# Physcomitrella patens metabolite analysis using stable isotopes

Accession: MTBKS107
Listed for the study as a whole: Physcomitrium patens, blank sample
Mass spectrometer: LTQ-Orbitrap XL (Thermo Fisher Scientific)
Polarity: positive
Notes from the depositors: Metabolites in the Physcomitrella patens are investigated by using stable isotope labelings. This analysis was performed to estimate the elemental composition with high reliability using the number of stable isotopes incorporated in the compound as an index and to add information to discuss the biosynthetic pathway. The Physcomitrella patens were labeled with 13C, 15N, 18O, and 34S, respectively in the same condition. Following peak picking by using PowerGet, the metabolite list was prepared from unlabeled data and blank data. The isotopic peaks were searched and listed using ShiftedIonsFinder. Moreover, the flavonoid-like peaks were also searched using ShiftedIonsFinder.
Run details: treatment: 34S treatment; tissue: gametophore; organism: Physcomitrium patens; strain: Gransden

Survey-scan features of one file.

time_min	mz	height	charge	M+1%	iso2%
43.88	594.377	1.9e4	-	-	-
43.92	690.471	2.3e4	1	35	-
44.01	663.499	5.0e4	-	-	-
44.01	822.485	1.9e4	1	44	-
44.09	586.395	4.0e4	1	41	-
44.09	558.364	2.1e4	1	28	-
44.18	414.228	8.6e4	1	33	-
44.18	736.448	5.6e4	1	40	-
44.18	708.417	1.9e4	1	42	-
44.22	704.458	2.8e4	1	39	-
44.22	676.427	2.0e4	1	34	-
44.30	223.988	2.4e4	-	-	-
44.30	534.364	1.7e4	-	-	-
44.34	562.395	2.9e4	1	29	-
44.38	852.539	8.2e4	1	50	41
44.38	312.363	2.9e4	-	-	-
44.51	378.285	1.9e4	-	-	-
44.59	963.602	6.6e4	-	-	-
44.59	465.128	2.5e4	1	22	-
44.63	498.273	4.2e4	2	55	-
44.67	463.131	1.3e5	-	-	-
44.67	583.208	1.2e5	1	8	18
44.67	584.204	8.7e4	1	26	-
44.67	842.512	2.6e4	1	41	-
44.67	870.543	2.6e4	1	44	-
44.67	789.526	2.4e4	-	-	-
44.67	825.485	2.2e4	-	-	-
44.71	658.417	1.8e4	1	36	-
44.75	658.541	2.8e4	-	-	-
44.75	737.452	2.0e4	1	25	-
44.79	552.331	1.9e4	1	28	-
44.79	391.263	1.9e4	-	-	-
44.87	736.448	4.8e4	-	-	-
44.95	788.523	4.9e4	-	-	-
44.95	964.606	3.9e4	1	35	-
44.95	364.233	1.8e4	-	-	-
44.99	599.504	5.5e4	1	42	-
44.99	762.560	3.7e4	-	-	-
44.99	499.273	2.4e4	2	41	-
45.03	468.390	2.1e4	1	31	-
45.03	616.463	1.7e4	-	-	-
45.07	644.495	1.8e4	-	-	-
45.16	619.521	5.2e4	-	-	-
45.16	781.574	4.0e4	-	-	-
45.16	712.476	2.4e4	1	35	-
45.20	761.557	8.1e4	-	-	-
45.28	649.467	3.5e4	-	-	-
45.28	572.437	3.4e4	-	-	-
45.28	735.541	1.8e4	-	-	-
45.32	600.468	2.5e4	1	47	-
45.36	686.448	4.3e4	1	39	-
45.36	234.185	1.8e4	-	-	-
45.40	313.274	2.9e4	1	27	-
45.44	341.316	2.2e4	-	-	-
45.52	934.638	6.0e4	1	22	-
45.52	556.442	5.1e4	1	33	-
45.52	528.411	3.6e4	1	31	-
45.56	267.172	5.4e4	-	-	-
45.56	312.230	5.2e4	-	-	-
45.56	621.377	1.9e4	1	54	-
45.60	342.300	3.2e4	1	23	-
45.64	736.448	4.7e4	1	36	-
45.72	684.445	2.3e4	-	-	-
45.76	512.416	7.8e4	1	28	-
45.76	484.385	4.5e4	1	25	13
45.88	874.516	2.7e4	1	37	-
45.88	902.548	1.8e4	1	45	-
45.96	468.390	1.4e5	1	27	-
45.96	888.532	7.9e4	1	43	-
45.96	916.564	7.5e4	1	50	19
45.96	691.442	6.2e4	1	45	-
45.96	529.389	5.9e4	1	31	-
45.96	440.358	3.3e4	1	19	-
45.96	853.495	3.0e4	1	49	-
45.96	850.517	1.7e4	1	43	-
46.00	560.387	1.5e5	1	38	-
46.00	577.413	1.2e5	1	37	7
46.00	753.552	1.2e5	1	45	-
46.00	915.605	5.7e4	1	52	-
46.00	605.445	5.7e4	-	-	-
46.00	693.493	2.4e4	-	-	-
46.00	833.546	2.1e4	1	49	-
46.00	593.505	2.0e4	-	-	-
46.00	573.488	1.9e4	-	-	-
46.00	380.280	1.8e4	-	-	-
46.03	487.298	1.2e5	1	32	5
46.03	601.426	9.6e4	1	39	11
46.03	588.382	4.0e4	1	39	-
46.03	584.418	3.8e4	1	25	-
46.03	574.366	2.1e4	-	-	-
46.07	480.353	5.7e4	1	23	-
46.07	504.324	5.7e4	1	33	-
46.07	608.393	5.2e4	1	30	-
46.07	757.583	1.7e4	-	-	-
46.11	606.448	2.2e4	-	-	-
46.19	396.332	3.1e4	-	-	-
46.19	938.591	2.6e4	1	42	-
46.19	335.258	2.5e4	-	-	-
46.19	379.306	2.5e4	-	-	-
46.23	954.616	1.3e5	1	57	32
46.23	982.647	9.5e4	1	61	38
46.31	937.587	4.6e4	-	-	-
46.35	965.698	2.1e4	-	-	-
46.35	704.459	1.7e4	-	-	-
46.39	352.306	2.0e4	-	-	-
46.43	335.279	2.7e4	-	-	-
46.43	400.342	1.9e4	-	-	-
46.47	327.232	1.7e4	-	-	-
46.51	684.432	5.5e4	1	41	-
46.51	436.327	2.1e4	-	-	-
46.51	235.169	2.1e4	-	-	-
46.55	336.311	1.3e5	1	21	-
46.55	936.663	3.7e4	1	53	-
46.55	550.280	2.1e4	-	-	-
46.55	656.401	2.0e4	1	37	-
46.59	830.544	2.1e4	-	-	-
46.63	666.434	8.4e4	1	33	-
46.71	964.694	3.2e4	-	-	-
46.76	686.448	6.3e4	1	36	-
46.76	828.539	4.6e4	1	46	-
46.76	658.417	1.8e4	-	-	-
46.76	698.439	1.7e4	1	38	-
46.80	858.659	8.3e4	-	-	-
46.80	468.332	1.9e4	-	-	-
46.84	444.309	3.5e4	-	-	-
46.84	399.251	2.7e4	-	-	-
46.84	347.243	1.8e4	-	-	-
46.88	674.439	2.0e4	1	59	-
46.92	660.432	4.7e4	1	39	-
46.92	789.570	2.1e4	-	-	-
47.01	861.669	2.2e4	-	-	-
47.05	643.521	1.4e5	-	-	-
47.05	645.528	1.3e5	-	-	-
47.05	338.277	7.8e4	-	-	-
47.05	806.577	7.0e4	-	-	-
47.05	341.287	2.7e4	-	-	-
47.09	642.518	1.4e5	-	-	-
47.09	828.621	1.1e5	1	68	-
47.09	337.274	7.7e4	-	-	-
47.09	805.574	6.8e4	-	-	-
47.09	339.281	6.5e4	-	-	-
47.09	804.571	5.7e4	-	-	-
47.09	648.538	5.4e4	-	-	-
47.09	859.662	5.1e4	-	-	-
47.09	340.284	4.5e4	-	-	-
47.09	636.424	4.2e4	1	27	-
47.09	303.232	3.7e4	-	-	-
47.09	811.594	2.9e4	-	-	-
47.09	790.574	2.2e4	-	-	-
47.09	786.560	2.0e4	-	-	-
47.26	644.524	1.4e5	-	-	-
47.26	646.531	1.1e5	-	-	-
47.26	686.439	6.1e4	1	40	-
47.30	647.534	7.9e4	-	-	-
47.30	809.587	5.3e4	1	70	-
47.30	649.541	3.7e4	-	-	-
47.30	860.665	3.2e4	-	-	-
47.30	787.563	2.1e4	-	-	-
47.34	618.428	1.3e5	1	38	9
47.34	550.280	6.2e4	1	40	-
47.34	584.417	2.2e4	1	26	-
47.38	808.584	6.3e4	-	-	-
47.38	830.627	4.5e4	-	-	-
47.38	565.404	2.0e4	-	-	-
47.42	807.581	6.9e4	-	-	-
47.42	382.223	2.8e4	-	-	-
47.42	650.545	2.4e4	-	-	-
47.46	634.408	4.8e4	1	36	-
47.46	812.598	2.0e4	1	70	-
47.50	803.567	3.7e4	-	-	-
47.50	388.212	2.4e4	-	-	-
47.61	635.431	3.3e4	-	-	-
47.65	519.139	5.5e4	-	-	-
47.65	831.630	3.3e4	-	-	-
47.65	830.566	2.6e4	1	78	-
47.65	829.562	2.5e4	-	-	-
47.65	788.566	2.1e4	-	-	-
47.69	728.486	6.6e4	1	41	-
47.69	338.348	2.9e4	-	-	-
47.69	406.280	2.1e4	-	-	-
47.72	660.432	1.0e5	1	34	-
47.72	607.384	3.2e4	1	36	-
47.76	555.175	3.3e4	-	-	-
47.76	625.395	2.9e4	1	39	-
47.76	506.421	2.0e4	-	-	-
47.80	641.514	1.2e5	-	-	-
47.80	954.615	1.1e5	1	59	35
47.80	983.650	5.2e4	1	55	-
47.80	329.287	2.0e4	-	-	-
47.84	371.101	1.1e5	-	-	-
47.84	775.536	8.1e4	1	48	16
47.84	340.348	6.7e4	-	-	-
47.84	726.479	4.3e4	1	47	-
47.84	309.242	3.1e4	-	-	-
47.84	338.334	2.6e4	-	-	-
47.84	501.358	2.1e4	-	-	-
47.84	757.526	2.1e4	1	50	-
47.84	698.448	1.9e4	1	46	86
47.84	663.410	1.8e4	-	-	-
47.88	338.350	2.6e4	-	-	-
